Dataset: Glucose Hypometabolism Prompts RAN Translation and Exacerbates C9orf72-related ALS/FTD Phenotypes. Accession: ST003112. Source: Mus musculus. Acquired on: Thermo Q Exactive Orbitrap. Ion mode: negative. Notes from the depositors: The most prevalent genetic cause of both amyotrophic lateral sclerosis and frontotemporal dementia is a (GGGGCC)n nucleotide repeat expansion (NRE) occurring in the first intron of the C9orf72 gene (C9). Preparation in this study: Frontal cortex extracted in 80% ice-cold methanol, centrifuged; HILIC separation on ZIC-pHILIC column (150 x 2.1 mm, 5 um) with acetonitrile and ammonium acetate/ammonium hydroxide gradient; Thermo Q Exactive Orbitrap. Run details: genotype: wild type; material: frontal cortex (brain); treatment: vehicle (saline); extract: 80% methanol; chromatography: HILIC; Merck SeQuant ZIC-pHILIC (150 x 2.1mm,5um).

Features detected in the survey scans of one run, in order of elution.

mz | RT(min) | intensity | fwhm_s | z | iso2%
314.019 | 10.44 | 2.0e5 | 19 | - | -
123.020 | 10.44 | 1.7e5 | 30 | - | -
199.001 | 10.44 | 1.6e5 | 12 | - | -
364.092 | 10.44 | 1.0e5 | 17 | - | -
168.043 | 10.44 | 5.8e4 | 10 | - | -
170.046 | 10.44 | 5.5e4 | 39 | - | -
157.006 | 10.44 | 5.2e4 | 118 | - | -
664.116 | 10.44 | 5.0e4 | 8 | - | -
324.016 | 10.44 | 4.9e4 | 11 | - | -
697.094 | 10.44 | 4.9e4 | 12 | - | -
182.997 | 10.44 | 4.2e4 | 7 | - | -
412.072 | 10.44 | 3.2e4 | 11 | - | -
220.083 | 10.44 | 3.2e4 | 11 | - | -
375.108 | 10.44 | 3.1e4 | 13 | - | -
346.991 | 10.44 | 3.1e4 | 9 | - | -
115.004 | 10.46 | 2.5e5 | 23 | - | -
305.081 | 10.46 | 6.1e4 | 7 | - | -
490.050 | 10.46 | 5.4e4 | 11 | - | -
500.126 | 10.46 | 5.2e4 | 10 | - | -
166.975 | 10.46 | 5.1e4 | 10 | - | -
164.035 | 10.46 | 4.9e4 | 42 | - | -
166.029 | 10.46 | 4.8e4 | 12 | - | -
140.046 | 10.46 | 3.6e4 | 35 | - | -
300.019 | 10.46 | 3.6e4 | 11 | - | -
100.040 | 10.46 | 2.8e4 | 27 | - | -
341.979 | 10.46 | 2.7e4 | 5 | - | -
254.034 | 10.48 | 6.9e4 | 18 | - | -
187.061 | 10.48 | 6.3e4 | 31 | - | -
401.946 | 10.48 | 6.1e4 | 12 | - | -
334.045 | 10.48 | 5.6e4 | 8 | - | -
171.077 | 10.48 | 4.2e4 | 31 | - | -
896.076 | 10.48 | 3.3e4 | 7 | - | -
170.082 | 10.48 | 2.3e4 | 14 | - | -
256.236 | 10.48 | 2.3e4 | 8 | - | -
185.057 | 10.48 | 2.1e4 | 10 | - | -
315.050 | 10.50 | 1.1e5 | 17 | - | -
173.082 | 10.50 | 5.8e4 | 21 | - | -
149.945 | 10.50 | 3.2e4 | 12 | - | -
233.103 | 10.50 | 2.9e4 | 5 | - | -
245.114 | 10.50 | 2.7e4 | 8 | - | -
127.997 | 10.50 | 2.6e4 | 13 | - | -
87.045 | 10.50 | 2.4e4 | 23 | - | -
126.056 | 10.50 | 2.2e4 | 8 | - | -
114.936 | 10.52 | 1.5e5 | 40 | - | -
263.070 | 10.52 | 1.5e5 | 12 | - | -
264.109 | 10.52 | 8.2e4 | 13 | - | -
143.046 | 10.52 | 5.5e4 | 17 | - | -
121.039 | 10.52 | 5.2e4 | 27 | - | -
119.039 | 10.52 | 4.3e4 | 22 | - | -
418.001 | 10.52 | 4.3e4 | 8 | - | -
174.992 | 10.52 | 4.1e4 | 24 | - | -
171.020 | 10.52 | 3.6e4 | 21 | - | -
336.105 | 10.52 | 3.5e4 | 12 | - | -
122.976 | 10.52 | 3.4e4 | 21 | - | -
119.038 | 10.52 | 3.2e4 | 27 | - | -
215.056 | 10.52 | 3.1e4 | 11 | - | -
256.061 | 10.52 | 2.9e4 | 8 | - | -
316.015 | 10.52 | 2.4e4 | 10 | - | -
298.971 | 10.54 | 2.4e5 | 15 | 1 | -
114.020 | 10.54 | 2.4e5 | 43 | - | -
787.116 | 10.54 | 1.3e5 | 8 | 1 | -
346.092 | 10.54 | 1.3e5 | 11 | - | -
432.129 | 10.54 | 8.0e4 | 13 | - | -
221.066 | 10.54 | 7.2e4 | 36 | - | -
116.046 | 10.54 | 6.0e4 | 11 | - | -
378.097 | 10.54 | 5.5e4 | 9 | - | -
185.045 | 10.54 | 2.9e4 | 17 | - | -
73.569 | 10.54 | 2.6e4 | 6 | - | -
215.994 | 10.54 | 2.4e4 | 10 | - | -
88.012 | 10.54 | 2.2e4 | 13 | - | -
299.969 | 10.56 | 2.3e5 | 15 | - | -
125.900 | 10.56 | 9.1e4 | 22 | - | -
237.124 | 10.56 | 6.0e4 | 30 | - | -
371.974 | 10.56 | 3.7e4 | 35 | - | -
278.043 | 10.56 | 3.4e4 | 6 | - | -
453.927 | 10.56 | 3.2e4 | 13 | - | -
279.077 | 10.56 | 2.9e4 | 10 | - | -
139.999 | 10.56 | 2.8e4 | 13 | - | -
132.043 | 10.56 | 2.6e4 | 9 | - | -
431.091 | 10.56 | 2.6e4 | 17 | - | -
589.092 | 10.56 | 2.6e4 | 6 | - | -
213.049 | 10.56 | 2.6e4 | 6 | - | -
95.980 | 10.56 | 2.2e4 | 11 | - | -
113.036 | 10.58 | 3.0e5 | 13 | - | -
323.073 | 10.58 | 2.1e5 | 9 | - | -
540.053 | 10.58 | 1.8e5 | 11 | 1 | -
466.123 | 10.58 | 1.3e5 | 23 | 1 | -
313.931 | 10.58 | 7.1e4 | 15 | - | -
147.946 | 10.58 | 6.4e4 | 17 | - | -
356.113 | 10.58 | 4.6e4 | 6 | - | -
207.030 | 10.58 | 4.2e4 | 39 | - | -
201.077 | 10.58 | 3.9e4 | 27 | - | -
242.034 | 10.58 | 3.4e4 | 6 | - | -
203.056 | 10.58 | 3.1e4 | 16 | - | -
127.998 | 10.58 | 2.7e4 | 22 | - | -
419.957 | 10.58 | 2.5e4 | 10 | - | -
229.072 | 10.58 | 2.4e4 | 16 | - | -
214.833 | 10.58 | 2.1e4 | 10 | - | -
191.039 | 10.58 | 2.0e4 | 6 | - | -
319.027 | 10.60 | 2.6e5 | 13 | - | -
99.006 | 10.60 | 2.2e5 | 22 | - | -
232.979 | 10.60 | 1.9e5 | 18 | - | -
305.011 | 10.60 | 1.7e5 | 10 | - | -
256.050 | 10.60 | 1.7e5 | 27 | - | -
305.062 | 10.60 | 1.4e5 | 10 | - | -
161.045 | 10.60 | 1.1e5 | 41 | - | -
253.031 | 10.60 | 8.6e4 | 16 | - | -
173.957 | 10.60 | 8.5e4 | 13 | - | -
154.947 | 10.60 | 7.0e4 | 15 | - | -
120.012 | 10.60 | 6.2e4 | 22 | - | -
174.954 | 10.60 | 5.7e4 | 18 | - | -
95.025 | 10.60 | 5.7e4 | 29 | - | -
247.990 | 10.60 | 5.5e4 | 7 | - | -
179.035 | 10.60 | 4.9e4 | 25 | - | -
176.056 | 10.60 | 4.7e4 | 24 | - | -
248.041 | 10.60 | 4.6e4 | 12 | - | -
320.062 | 10.60 | 4.2e4 | 11 | - | -
417.126 | 10.60 | 3.9e4 | 6 | - | -
236.953 | 10.60 | 3.6e4 | 13 | - | -
523.154 | 10.60 | 3.4e4 | 7 | - | -
157.062 | 10.60 | 3.0e4 | 22 | - | -
158.910 | 10.60 | 3.0e4 | 25 | - | -
195.906 | 10.60 | 3.0e4 | 12 | - | -
266.051 | 10.60 | 2.9e4 | 6 | - | -
226.096 | 10.60 | 2.9e4 | 10 | - | -
237.950 | 10.60 | 2.7e4 | 10 | - | -
347.025 | 10.60 | 2.5e4 | 9 | - | -
233.978 | 10.60 | 2.4e4 | 7 | - | -
119.976 | 10.60 | 2.3e4 | 18 | - | -
300.968 | 10.60 | 2.1e4 | 12 | - | -
231.098 | 10.62 | 1.5e5 | 12 | - | -
184.061 | 10.62 | 1.0e5 | 41 | - | -
214.059 | 10.62 | 7.7e4 | 9 | - | -
116.934 | 10.62 | 7.6e4 | 120 | - | -
189.077 | 10.62 | 4.2e4 | 33 | - | -
877.157 | 10.62 | 3.2e4 | 9 | - | -
150.020 | 10.62 | 2.6e4 | 11 | - | -
123.902 | 10.64 | 2.4e5 | 54 | - | -
440.155 | 10.64 | 1.8e5 | 9 | 1 | -
361.045 | 10.64 | 1.6e5 | 12 | - | -
388.065 | 10.64 | 9.9e4 | 7 | - | -
144.006 | 10.64 | 5.4e4 | 29 | - | -
405.092 | 10.64 | 3.7e4 | 6 | - | -
166.054 | 10.64 | 3.4e4 | 22 | - | -
161.057 | 10.64 | 3.2e4 | 15 | - | -
360.118 | 10.64 | 2.9e4 | 5 | - | -
272.883 | 10.64 | 2.8e4 | 13 | - | -
119.069 | 10.64 | 2.6e4 | 19 | - | -
161.035 | 10.64 | 2.5e4 | 19 | - | -
132.982 | 10.64 | 2.4e4 | 7 | - | -
78.958 | 10.64 | 2.4e4 | 5 | - | -
384.050 | 10.64 | 2.3e4 | 9 | - | -
238.108 | 10.64 | 2.1e4 | 11 | - | -
286.104 | 10.64 | 1.9e4 | 7 | - | -
429.104 | 10.66 | 2.5e5 | 9 | 1 | -
296.052 | 10.66 | 1.8e5 | 9 | - | -
465.991 | 10.66 | 9.2e4 | 10 | - | -
321.130 | 10.66 | 8.4e4 | 11 | - | -
404.059 | 10.66 | 7.0e4 | 10 | - | -
377.002 | 10.66 | 6.9e4 | 12 | - | -
365.036 | 10.66 | 5.5e4 | 16 | - | -
382.100 | 10.66 | 3.1e4 | 7 | - | -
446.153 | 10.66 | 3.1e4 | 5 | - | -
265.020 | 10.66 | 2.8e4 | 12 | - | -
148.061 | 10.66 | 2.8e4 | 11 | - | -
179.045 | 10.66 | 2.5e4 | 11 | - | -
281.015 | 10.66 | 2.3e4 | 12 | - | -
278.051 | 10.68 | 2.9e5 | 9 | - | -
556.164 | 10.68 | 9.5e4 | 11 | - | -
387.078 | 10.68 | 7.9e4 | 6 | - | -
190.051 | 10.68 | 7.0e4 | 12 | - | -
295.078 | 10.68 | 6.5e4 | 6 | - | -
215.046 | 10.68 | 5.0e4 | 11 | - | -
369.016 | 10.68 | 4.7e4 | 10 | - | -
357.067 | 10.68 | 4.2e4 | 5 | - | -
356.103 | 10.68 | 4.1e4 | 11 | - | -
218.030 | 10.68 | 3.5e4 | 22 | - | -
666.142 | 10.68 | 3.5e4 | 5 | - | -
395.013 | 10.68 | 3.3e4 | 11 | - | -
237.008 | 10.68 | 3.3e4 | 11 | - | -
169.062 | 10.68 | 2.6e4 | 13 | - | -
155.008 | 10.68 | 2.1e4 | 15 | - | -
451.086 | 10.70 | 9.1e4 | 10 | - | -
341.109 | 10.70 | 6.2e4 | 30 | - | -
355.977 | 10.70 | 4.7e4 | 7 | - | -
279.997 | 10.70 | 4.5e4 | 10 | - | -
318.022 | 10.70 | 4.4e4 | 11 | - | -
401.130 | 10.70 | 3.7e4 | 25 | - | -
396.000 | 10.70 | 3.4e4 | 6 | - | -
314.055 | 10.70 | 2.0e4 | 11 | - | -
364.985 | 10.72 | 1.0e5 | 18 | - | -
186.038 | 10.72 | 6.7e4 | 9 | - | -
278.999 | 10.72 | 6.4e4 | 9 | - | -
382.996 | 10.72 | 5.0e4 | 17 | - | -
413.080 | 10.72 | 4.1e4 | 6 | - | -
200.056 | 10.72 | 3.3e4 | 9 | - | -
256.991 | 10.72 | 3.1e4 | 18 | - | -
454.171 | 10.74 | 2.0e5 | 11 | 1 | -
272.007 | 10.74 | 1.5e5 | 6 | - | -
72.009 | 10.74 | 1.2e5 | 13 | - | -
